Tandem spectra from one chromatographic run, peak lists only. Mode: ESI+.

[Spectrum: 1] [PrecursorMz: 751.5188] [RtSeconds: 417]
• 751.516;100
• 749.452;3
• 748.570;3
• 748.468;2
• 694.383;2
• 693.383;4
• 573.341;2
• 513.321;2
• 311.272;2
• 184.075;2

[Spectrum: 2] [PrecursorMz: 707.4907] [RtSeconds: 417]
• 707.494;100
• 705.590;10
• 705.433;2
• 704.544;2
• 185.074;2
• 184.073;44

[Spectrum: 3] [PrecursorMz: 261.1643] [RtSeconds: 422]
• 244.121;11
• 215.080;14
• 188.074;9
• 176.069;21
• 175.062;100
• 147.067;10
• 142.069;10
• 120.076;12
• 95.053;13

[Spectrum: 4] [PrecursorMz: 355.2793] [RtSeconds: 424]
• 355.283;100
• 332.307;7
• 331.303;15
• 313.297;4
• 313.217;4
• 184.073;5
• 131.090;4
• 117.071;4
• 97.099;4
• 77.006;11

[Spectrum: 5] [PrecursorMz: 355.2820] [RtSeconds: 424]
• 355.281;100
• 332.306;2
• 331.304;13
• 313.285;4
• 225.153;3
• 184.071;4
• 117.038;2
• 111.065;2
• 90.047;2
• 75.024;3

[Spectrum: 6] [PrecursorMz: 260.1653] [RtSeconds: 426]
• 260.167;100
• 258.290;3
• 224.084;3
• 216.101;2
• 201.077;2
• 188.073;3
• 176.074;6
• 175.062;16
• 146.059;1

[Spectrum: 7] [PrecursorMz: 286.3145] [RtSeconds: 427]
• 286.312;100
• 284.308;12
• 268.229;8
• 175.062;6
• 147.037;7
• 83.086;6

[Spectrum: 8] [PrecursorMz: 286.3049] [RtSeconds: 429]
• 284.329;64
• 284.285;100
• 267.106;86
• 249.017;100
• 225.124;71
• 219.863;61
• 133.065;89

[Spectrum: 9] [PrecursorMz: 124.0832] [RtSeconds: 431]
• 124.086;100
• 113.965;2

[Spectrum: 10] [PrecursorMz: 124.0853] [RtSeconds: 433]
• 124.086;100
• 107.059;8

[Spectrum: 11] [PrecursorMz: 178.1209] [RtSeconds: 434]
• 178.121;100
• 160.076;9
• 119.050;22
• 92.056;9

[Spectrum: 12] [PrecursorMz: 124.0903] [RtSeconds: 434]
• 124.087;100
• 105.030;3
• 83.059;4

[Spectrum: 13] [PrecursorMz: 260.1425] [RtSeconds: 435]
• 258.274;13
• 242.060;14
• 188.067;11
• 175.062;100
• 174.053;11
• 147.069;7
• 146.063;31
• 118.061;11
• 88.067;13

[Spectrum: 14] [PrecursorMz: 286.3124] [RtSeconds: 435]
• 286.312;100
• 284.281;11
• 267.958;9
• 244.235;9
• 231.078;8
• 226.223;6
• 175.067;9
• 165.086;7
• 139.006;6
• 98.106;8

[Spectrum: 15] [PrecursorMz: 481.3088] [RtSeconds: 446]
• 481.308;100
• 479.334;2
• 284.267;6
• 283.262;24
• 239.237;2
• 221.138;2
• 188.107;2
• 177.111;6
• 133.085;7
• 89.063;4

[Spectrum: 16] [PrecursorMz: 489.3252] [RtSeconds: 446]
• 489.322;100
• 487.347;6
• 478.837;9
• 373.216;13
• 283.264;5
• 221.140;6
• 155.098;5
• 133.085;12
• 104.074;8
• 89.058;18

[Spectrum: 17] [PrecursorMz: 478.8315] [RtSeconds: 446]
• 476.414;31
• 373.212;32
• 351.204;21
• 284.267;46
• 283.267;100
• 188.106;18
• 177.115;42
• 166.091;31
• 98.984;18
• 89.061;26

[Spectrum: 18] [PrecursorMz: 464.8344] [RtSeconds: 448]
• 456.322;83
• 351.701;59
• 351.196;97
• 337.241;34
• 221.144;51
• 177.111;45
• 166.091;75
• 133.085;75
• 98.982;33
• 89.058;100

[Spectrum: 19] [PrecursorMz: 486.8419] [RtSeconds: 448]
• 486.843;59
• 484.433;94
• 479.349;61
• 478.335;64
• 408.240;51
• 232.128;100
• 177.109;80
• 159.128;59
• 102.069;59
• 89.059;87

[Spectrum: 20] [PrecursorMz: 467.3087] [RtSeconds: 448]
• 467.310;100
• 464.428;6
• 351.203;4
• 293.221;5
• 199.126;4
• 188.104;8
• 177.113;6
• 144.076;5
• 99.082;5
• 89.059;9

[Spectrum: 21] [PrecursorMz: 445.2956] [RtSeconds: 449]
• 445.296;100
• 443.337;6
• 434.305;5
• 210.114;5
• 177.113;13
• 144.078;5
• 133.084;10
• 124.080;4
• 89.059;8
• 85.103;12

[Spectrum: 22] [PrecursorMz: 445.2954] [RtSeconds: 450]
• 445.297;100
• 443.338;9
• 428.311;6
• 367.283;6
• 207.183;8
• 165.091;7
• 133.088;20
• 124.080;6
• 89.058;10
• 87.046;6

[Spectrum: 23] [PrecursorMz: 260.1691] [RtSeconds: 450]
• 258.279;15
• 231.892;16
• 189.073;10
• 188.069;49
• 176.069;26
• 175.064;100
• 171.015;14
• 130.065;13
• 123.120;11
• 78.938;13

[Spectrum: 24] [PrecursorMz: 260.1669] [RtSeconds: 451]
• 260.165;100
• 258.256;2
• 189.074;2
• 188.072;3
• 188.001;1
• 187.091;1
• 175.088;1
• 175.063;15
• 146.051;1
• 133.053;1

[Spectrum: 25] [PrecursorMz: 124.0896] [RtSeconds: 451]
• 124.086;100
• 82.065;4

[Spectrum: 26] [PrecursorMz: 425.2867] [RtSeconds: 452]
• 425.287;100
• 423.783;15
• 423.372;9
• 409.175;10
• 408.419;9
• 367.286;8
• 186.122;10
• 177.118;14
• 143.093;9
• 109.104;12

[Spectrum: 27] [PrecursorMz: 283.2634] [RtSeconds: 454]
• 283.266;100
• 265.244;5
• 247.238;6
• 209.118;5
• 185.092;5
• 177.111;4
• 129.091;5
• 114.091;5
• 109.100;7
• 99.079;6

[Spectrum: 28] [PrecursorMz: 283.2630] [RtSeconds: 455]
• 283.266;100
• 245.849;5
• 211.147;5
• 143.090;3
• 139.074;4
• 138.132;3
• 127.077;4
• 111.118;5
• 101.096;5
• 87.083;5

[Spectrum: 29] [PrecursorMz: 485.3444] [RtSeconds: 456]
• 485.347;100
• 483.439;2
• 394.354;4
• 322.261;4
• 303.162;2
• 213.159;3
• 163.059;3
• 162.023;2
• 135.113;4
• 84.086;2

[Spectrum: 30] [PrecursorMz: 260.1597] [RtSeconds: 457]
• 241.889;6
• 236.882;7
• 216.114;7
• 189.077;14
• 187.059;9
• 176.068;7
• 175.064;100
• 174.098;7
• 146.061;12
• 93.058;6

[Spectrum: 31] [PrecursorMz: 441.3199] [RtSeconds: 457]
• 441.317;100
• 439.408;13
• 438.491;4
• 436.283;5
• 395.263;4
• 380.365;5
• 378.135;4
• 299.257;4
• 131.068;4
• 115.075;4

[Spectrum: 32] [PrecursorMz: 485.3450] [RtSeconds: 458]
• 485.344;100
• 483.336;8
• 483.228;5
• 479.745;5
• 367.221;4
• 255.113;5
• 196.042;5
• 168.079;6
• 132.065;4
• 95.087;7

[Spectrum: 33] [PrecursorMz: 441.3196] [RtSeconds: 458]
• 441.319;100
• 439.285;8
• 438.414;17
• 422.369;5
• 310.811;5
• 294.818;5
• 249.257;5
• 247.235;6
• 247.082;7
• 177.094;7

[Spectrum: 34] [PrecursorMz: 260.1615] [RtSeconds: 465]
• 260.164;100
• 258.281;2
• 258.249;1
• 258.143;1
• 189.062;1
• 188.070;3
• 176.065;2
• 175.062;16
• 147.067;3
• 133.047;1

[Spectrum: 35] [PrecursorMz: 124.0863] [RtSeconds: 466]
• 124.087;100
• 123.091;18
• 123.061;2

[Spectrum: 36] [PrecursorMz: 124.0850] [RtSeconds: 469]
• 124.086;100
• 83.064;2

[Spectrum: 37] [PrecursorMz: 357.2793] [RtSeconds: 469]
• 357.278;100
• 332.294;7
• 331.306;7
• 263.200;7
• 249.185;13
• 175.149;13
• 163.148;9
• 147.117;7
• 109.102;12
• 95.082;7

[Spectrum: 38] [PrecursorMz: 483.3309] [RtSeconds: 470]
• 483.330;100
• 481.382;13
• 481.354;19
• 480.398;11
• 480.307;11
• 425.359;12
• 396.007;13
• 240.305;10
• 111.115;10
• 109.104;9

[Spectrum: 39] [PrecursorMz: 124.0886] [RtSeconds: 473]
• 124.087;100
• 84.053;4
• 83.062;6

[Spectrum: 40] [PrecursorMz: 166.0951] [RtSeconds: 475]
• 166.098;100
• 149.073;11
• 148.071;7
• 126.094;10
• 125.072;7
• 124.087;58
• 123.093;8
• 84.045;12

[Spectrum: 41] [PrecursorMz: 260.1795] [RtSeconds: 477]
• 223.133;8
• 197.113;8
• 189.075;8
• 188.072;28
• 176.068;12
• 175.063;100
• 174.052;9
• 147.070;14
• 146.059;10
• 79.871;10

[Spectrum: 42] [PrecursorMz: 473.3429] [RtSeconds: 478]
• 471.335;21
• 312.300;29
• 311.293;100
• 307.108;9
• 199.128;10
• 199.094;8
• 177.110;30
• 137.127;8
• 133.086;25
• 89.059;32

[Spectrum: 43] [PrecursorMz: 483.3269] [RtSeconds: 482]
• 483.329;100
• 481.374;4
• 283.264;4
• 156.186;5
• 128.156;3
• 117.090;4
• 111.116;5
• 97.100;5
• 83.083;3
• 77.973;5

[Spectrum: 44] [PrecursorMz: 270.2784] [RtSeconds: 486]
• 98.104;54
• 85.097;72
• 84.079;100
• 79.050;67

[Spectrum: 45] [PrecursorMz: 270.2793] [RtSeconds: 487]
• 270.281;100
• 267.317;4
• 172.155;3
• 170.142;4
• 149.088;4
• 146.063;5
• 128.082;5
• 125.045;5
• 105.141;5
• 83.086;6

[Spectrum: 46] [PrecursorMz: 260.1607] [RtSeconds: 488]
• 260.164;100
• 258.280;1
• 189.078;1
• 188.070;6
• 176.068;5
• 175.061;16
• 160.075;1
• 156.834;1
• 147.068;1
• 146.056;1

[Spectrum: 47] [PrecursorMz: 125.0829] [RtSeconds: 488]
• 108.063;100
• 84.043;95

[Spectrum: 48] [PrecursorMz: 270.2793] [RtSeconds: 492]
• 270.281;100
• 214.101;2
• 211.206;2
• 160.111;2
• 84.080;5
• 83.084;6

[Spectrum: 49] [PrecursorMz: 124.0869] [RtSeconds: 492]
• 124.086;100
• 83.070;2

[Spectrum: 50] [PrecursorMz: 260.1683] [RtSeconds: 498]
• 258.281;18
• 190.080;7
• 189.080;15
• 188.069;34
• 176.069;6
• 175.062;100
• 147.068;9
• 146.063;6
• 130.045;6
• 124.121;6

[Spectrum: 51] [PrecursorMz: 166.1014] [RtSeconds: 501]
• 148.072;10
• 125.084;19
• 124.086;100
• 121.063;10
• 95.051;7

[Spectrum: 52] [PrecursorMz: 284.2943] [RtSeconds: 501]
• 284.298;100
• 282.292;15
• 259.893;14
• 241.882;8
• 200.862;14
• 199.128;9
• 167.141;11
• 115.108;12
• 89.061;8
• 85.101;8

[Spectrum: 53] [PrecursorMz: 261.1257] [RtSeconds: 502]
• 261.129;70
• 245.007;8
• 225.886;7
• 189.077;14
• 188.071;30
• 176.066;23
• 175.063;100
• 147.070;12
• 146.059;8
• 130.066;14

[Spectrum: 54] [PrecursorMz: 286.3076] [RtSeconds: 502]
• 286.311;100
• 284.298;11
• 269.300;4
• 269.162;3
• 268.271;3
• 188.074;4
• 185.868;4
• 175.061;5
• 113.061;3
• 85.102;8

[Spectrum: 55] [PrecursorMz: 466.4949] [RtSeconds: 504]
• 466.496;100
• 464.422;28
• 200.144;7
• 179.153;7
• 177.112;9
• 174.059;10
• 122.974;9
• 98.984;29
• 95.088;10
• 89.057;7

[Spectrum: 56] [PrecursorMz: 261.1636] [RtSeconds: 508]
• 189.079;7
• 188.072;39
• 186.050;6
• 177.068;8
• 176.070;12
• 175.063;100
• 149.077;6
• 147.113;6
• 147.066;16
• 129.055;6

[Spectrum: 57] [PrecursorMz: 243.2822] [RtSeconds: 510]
• 240.888;62
• 188.116;76
• 173.119;72
• 134.062;90
• 121.101;62
• 108.051;83
• 85.100;100

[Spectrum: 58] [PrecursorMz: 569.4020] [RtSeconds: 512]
• 569.407;100
• 567.582;6
• 566.568;5
• 300.287;5
• 285.292;5
• 284.294;6
• 282.276;11
• 233.175;5
• 173.149;5
• 81.031;7

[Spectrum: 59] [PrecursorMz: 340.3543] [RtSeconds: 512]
• 338.340;100
• 322.315;16
• 321.318;20
• 298.312;11
• 260.863;10
• 135.114;16
• 125.095;23
• 100.077;26
• 84.087;11
• 83.083;16

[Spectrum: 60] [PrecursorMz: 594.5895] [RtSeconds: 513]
• 594.588;77
• 578.580;13
• 577.583;24
• 576.568;38
• 328.337;14
• 327.337;20
• 311.304;21
• 310.311;100
• 309.324;17
• 284.296;17

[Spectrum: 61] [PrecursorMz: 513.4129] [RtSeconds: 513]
• 513.413;100
• 511.367;15
• 363.789;3
• 283.267;3
• 226.157;3
• 178.954;3
• 175.134;5
• 165.094;5
• 109.089;3
• 99.080;3

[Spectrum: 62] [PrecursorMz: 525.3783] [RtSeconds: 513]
• 525.376;100
• 523.595;12
• 522.589;14
• 507.490;9
• 506.374;8
• 491.417;10
• 282.276;10
• 151.152;7
• 98.983;12
• 81.029;9

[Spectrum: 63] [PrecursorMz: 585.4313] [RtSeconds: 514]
• 585.438;100
• 583.376;8
• 582.359;8
• 558.011;7
• 407.352;9
• 405.372;9
• 311.292;9
• 299.132;7
• 252.271;10
• 213.165;7

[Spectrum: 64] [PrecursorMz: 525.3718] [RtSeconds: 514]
• 525.376;100
• 522.597;13
• 506.550;8
• 286.320;8
• 256.266;8
• 233.174;9
• 215.154;7
• 152.005;7
• 133.084;7
• 110.034;7

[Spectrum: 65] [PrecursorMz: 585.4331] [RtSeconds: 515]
• 585.432;100
• 583.509;13
• 583.416;28
• 582.388;17
• 578.920;11
• 453.348;9
• 394.978;11
• 385.376;9
• 261.208;11
• 175.146;10

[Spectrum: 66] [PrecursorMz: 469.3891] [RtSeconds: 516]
• 467.504;70
• 467.340;4
• 466.500;100
• 466.441;6
• 214.217;6

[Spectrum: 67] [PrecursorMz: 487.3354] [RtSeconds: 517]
• 487.336;100
• 485.438;12
• 485.346;14
• 484.490;11
• 484.453;14
• 432.280;21
• 431.277;47
• 375.209;64
• 319.141;28
• 263.087;11

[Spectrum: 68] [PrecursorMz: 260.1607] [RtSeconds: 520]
• 260.165;100
• 258.153;1
• 201.108;1
• 189.075;2
• 176.065;4
• 175.062;23
• 174.054;1
• 165.896;1
• 147.067;5
• 146.061;3

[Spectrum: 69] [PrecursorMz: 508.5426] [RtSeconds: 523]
• 508.549;100
• 505.351;5
• 448.447;5
• 345.858;4
• 339.326;15
• 298.304;5
• 281.143;6
• 203.127;5
• 139.119;5
• 137.091;5

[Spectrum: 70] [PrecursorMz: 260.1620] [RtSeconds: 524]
• 260.165;100
• 258.146;1
• 200.105;1
• 188.072;4
• 176.070;1
• 175.063;20
• 147.070;2
• 147.039;1
• 94.890;1
• 87.865;1

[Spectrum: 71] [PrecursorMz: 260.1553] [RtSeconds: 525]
• 258.280;24
• 253.052;4
• 188.071;24
• 176.065;11
• 175.064;100
• 147.069;9
• 146.060;19
• 132.081;4
• 126.066;5
• 118.065;5

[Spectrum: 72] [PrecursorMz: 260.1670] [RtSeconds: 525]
• 260.164;100
• 258.277;2
• 199.897;1
• 188.070;2
• 176.069;2
• 175.062;18
• 161.048;1
• 147.069;3
• 107.083;1

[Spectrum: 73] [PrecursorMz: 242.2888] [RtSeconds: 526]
• 242.286;100
• 225.039;3
• 211.084;3
• 208.883;3
• 182.122;3
• 99.121;6
• 85.100;12

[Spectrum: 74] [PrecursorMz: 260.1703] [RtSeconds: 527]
• 258.270;6
• 188.069;24
• 176.069;17
• 175.063;100
• 147.069;9
• 146.060;12

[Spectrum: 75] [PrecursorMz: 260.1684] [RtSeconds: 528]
• 260.165;100
• 258.277;2
• 216.105;1
• 200.109;1
• 188.073;2
• 176.065;2
• 175.062;18
• 149.805;1
• 146.060;2

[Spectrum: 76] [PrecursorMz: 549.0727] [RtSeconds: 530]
• 547.545;22
• 546.491;21
• 545.898;18
• 349.261;17
• 233.177;35
• 175.132;100
• 137.132;18
• 137.114;16
• 117.090;73
• 115.073;35

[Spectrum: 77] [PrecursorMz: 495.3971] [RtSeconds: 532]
• 457.343;9
• 435.358;11
• 267.168;17
• 116.997;4
• 98.984;100

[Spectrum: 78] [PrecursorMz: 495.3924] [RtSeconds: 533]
• 458.347;4
• 457.339;5
• 436.365;10
• 435.364;13
• 267.170;13
• 116.995;7
• 98.984;100

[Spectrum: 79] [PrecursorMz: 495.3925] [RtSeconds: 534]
• 493.218;4
• 457.341;7
• 436.363;9
• 435.359;22
• 268.174;5
• 267.173;18
• 98.983;100

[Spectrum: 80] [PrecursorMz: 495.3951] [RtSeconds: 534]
• 457.337;11
• 435.362;38
• 267.170;22
• 116.994;10
• 98.984;100

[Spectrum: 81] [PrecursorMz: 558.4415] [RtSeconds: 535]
• 556.430;10
• 555.428;10
• 233.176;10
• 215.146;18
• 186.125;13
• 125.087;14
• 124.087;100
• 123.090;13
• 117.090;33
• 98.985;10

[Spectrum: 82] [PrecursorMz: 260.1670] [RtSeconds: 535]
• 260.164;100
• 212.103;1
• 196.945;1
• 190.089;2
• 189.072;1
• 188.071;3
• 180.221;1
• 176.067;3
• 175.062;19
• 147.067;1

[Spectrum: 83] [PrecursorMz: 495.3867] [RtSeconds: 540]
• 457.345;11
• 453.331;5
• 436.366;6
• 435.356;21
• 267.170;17
• 98.984;100

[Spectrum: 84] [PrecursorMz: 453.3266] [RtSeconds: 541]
• 451.403;19
• 450.400;14
• 439.343;13
• 435.931;14
• 435.364;22
• 205.055;16
• 189.089;13
• 187.035;51
• 98.985;100
• 80.000;11

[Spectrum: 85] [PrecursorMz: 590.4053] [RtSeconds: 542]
• 590.404;100
• 587.406;11
• 367.347;12
• 310.310;24
• 309.326;16
• 273.194;9
• 215.144;10
• 175.136;11
• 124.086;14
• 117.092;19

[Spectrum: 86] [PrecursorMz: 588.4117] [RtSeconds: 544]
• 586.698;34
• 586.438;34
• 586.040;40
• 585.473;74
• 585.435;54
• 560.592;34
• 558.017;64
• 551.422;52
• 244.171;65
• 81.031;100

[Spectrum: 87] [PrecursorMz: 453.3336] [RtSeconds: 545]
• 453.331;100
• 450.404;7
• 284.808;6
• 239.156;4
• 236.149;6
• 214.114;5
• 188.040;6
• 187.037;100
• 98.983;42

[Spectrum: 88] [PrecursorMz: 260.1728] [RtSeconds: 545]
• 258.280;10
• 225.970;5
• 201.068;5
• 188.071;27
• 176.069;8
• 175.062;100
• 167.025;5
• 162.054;6
• 147.070;7
• 146.063;10

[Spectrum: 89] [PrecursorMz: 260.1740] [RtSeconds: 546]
• 242.161;7
• 200.126;6
• 195.912;6
• 188.068;22
• 176.067;11
• 175.062;100
• 162.060;8
• 147.071;8
• 130.064;8
• 90.975;5

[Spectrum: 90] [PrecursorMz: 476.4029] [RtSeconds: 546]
• 435.364;19
• 432.356;7
• 431.355;29
• 267.174;15
• 98.983;100

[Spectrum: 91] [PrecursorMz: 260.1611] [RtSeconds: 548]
• 260.165;100
• 202.079;1
• 189.079;1
• 188.072;5
• 186.100;1
• 176.064;4
• 175.063;18
• 147.071;1
• 130.069;1
• 123.079;1

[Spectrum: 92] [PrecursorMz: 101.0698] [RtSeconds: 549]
• 101.071;100
• 84.048;6

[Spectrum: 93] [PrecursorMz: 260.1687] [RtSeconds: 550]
• 258.282;5
• 188.070;33
• 176.068;9
• 175.063;100
• 147.074;6
• 146.062;6
• 130.063;6
• 85.103;9

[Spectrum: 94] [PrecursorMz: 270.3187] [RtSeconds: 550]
• 270.316;100
• 227.248;4
• 226.250;7
• 211.170;4
• 156.008;4
• 110.096;4
• 97.101;3
• 95.088;4
• 95.073;5
• 86.059;4

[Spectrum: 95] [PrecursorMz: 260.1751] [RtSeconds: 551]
• 258.269;7
• 188.068;18
• 178.157;4
• 176.064;23
• 175.062;100
• 150.064;6
• 147.068;16
• 134.060;4
• 110.096;7
• 90.976;4

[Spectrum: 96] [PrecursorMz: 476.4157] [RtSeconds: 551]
• 436.382;6
• 435.358;16
• 432.360;13
• 431.353;38
• 267.169;15
• 167.069;26
• 165.092;10
• 116.994;13
• 98.984;100
• 80.973;5

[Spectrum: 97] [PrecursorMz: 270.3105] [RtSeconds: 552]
• 270.314;100
• 206.080;4
• 197.228;4
• 141.093;5
• 133.098;5
• 100.973;3
• 99.117;11
• 85.102;7

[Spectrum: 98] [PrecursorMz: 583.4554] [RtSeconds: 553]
• 583.456;100
• 581.415;26
• 580.563;27
• 315.315;10
• 314.308;12
• 296.295;16
• 282.274;15
• 280.298;15
• 151.089;11
• 81.031;12

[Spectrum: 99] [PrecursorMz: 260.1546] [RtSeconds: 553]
• 258.275;7
• 189.075;13
• 188.071;14
• 176.067;15
• 175.181;5
• 175.062;100
• 147.067;16
• 146.061;7
• 118.064;7
• 83.094;5

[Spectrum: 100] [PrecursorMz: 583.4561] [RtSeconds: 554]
• 583.461;100
• 581.926;36
• 581.270;19
• 580.560;36
• 564.571;34
• 282.282;23
• 242.298;17
• 151.102;38
• 98.981;20
• 81.031;25

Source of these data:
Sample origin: Homo sapiens
Instrument: maXis
Study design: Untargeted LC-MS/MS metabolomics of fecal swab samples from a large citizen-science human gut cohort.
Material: feces
Extract: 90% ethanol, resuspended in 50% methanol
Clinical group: unhealthy (not otherwise specified)
Title: AmericanGut3K dataset
